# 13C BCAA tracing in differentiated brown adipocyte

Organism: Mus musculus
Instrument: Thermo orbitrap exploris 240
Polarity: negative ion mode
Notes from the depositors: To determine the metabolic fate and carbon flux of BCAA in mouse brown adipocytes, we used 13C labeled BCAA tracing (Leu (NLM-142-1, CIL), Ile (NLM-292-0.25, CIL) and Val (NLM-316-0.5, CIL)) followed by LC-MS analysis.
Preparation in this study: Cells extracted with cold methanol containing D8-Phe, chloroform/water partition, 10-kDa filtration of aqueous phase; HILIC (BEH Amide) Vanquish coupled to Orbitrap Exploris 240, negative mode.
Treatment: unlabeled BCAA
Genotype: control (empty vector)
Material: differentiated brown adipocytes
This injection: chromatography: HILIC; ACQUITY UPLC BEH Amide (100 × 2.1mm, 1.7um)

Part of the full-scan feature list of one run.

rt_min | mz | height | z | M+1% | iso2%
2.19 | 311.9018 | 1.0e5 | - | - | -
2.19 | 202.0630 | 9.9e4 | - | - | -
2.19 | 329.0814 | 9.0e4 | - | - | -
2.19 | 143.1078 | 8.8e4 | - | - | -
2.19 | 245.1144 | 8.6e4 | - | - | -
2.19 | 133.0507 | 8.0e4 | - | - | -
2.20 | 213.0174 | 9.0e5 | 1 | 6 | -
2.20 | 309.0706 | 5.6e5 | - | - | -
2.20 | 365.0112 | 4.0e5 | - | - | -
2.20 | 391.0734 | 1.8e5 | - | - | -
2.20 | 193.0256 | 1.7e5 | - | - | -
2.20 | 214.0491 | 1.5e5 | - | - | -
2.20 | 369.0913 | 1.1e5 | - | - | -
2.20 | 389.0909 | 8.4e4 | - | - | -
2.20 | 204.0432 | 8.1e4 | - | - | -
2.22 | 213.0770 | 3.5e5 | - | - | -
2.22 | 184.0615 | 3.1e5 | - | - | -
2.22 | 273.0729 | 2.3e5 | - | - | -
2.22 | 116.9726 | 2.1e5 | - | - | -
2.22 | 455.1420 | 1.8e5 | - | - | -
2.22 | 295.1036 | 1.7e5 | - | - | -
2.22 | 339.0942 | 1.4e5 | - | - | -
2.22 | 113.9911 | 1.4e5 | - | - | -
2.22 | 202.0671 | 1.2e5 | - | - | -
2.22 | 96.9600 | 1.1e5 | - | - | -
2.22 | 228.0646 | 9.8e4 | - | - | -
2.22 | 101.0608 | 9.4e4 | - | - | -
2.22 | 208.9347 | 8.8e4 | - | - | -
2.22 | 255.0875 | 8.3e4 | - | - | -
2.22 | 226.0126 | 8.1e4 | - | - | -
2.22 | 181.0870 | 8.0e4 | - | - | -
2.23 | 121.0262 | 2.4e5 | - | - | -
2.23 | 170.9910 | 2.3e5 | - | - | -
2.23 | 270.0733 | 1.9e5 | - | - | -
2.23 | 325.0446 | 1.5e5 | - | - | -
2.23 | 138.9707 | 1.3e5 | - | - | -
2.23 | 206.0207 | 1.1e5 | - | - | -
2.23 | 262.0416 | 1.1e5 | - | - | -
2.25 | 306.1309 | 3.5e5 | - | - | -
2.25 | 236.9937 | 2.2e5 | - | - | -
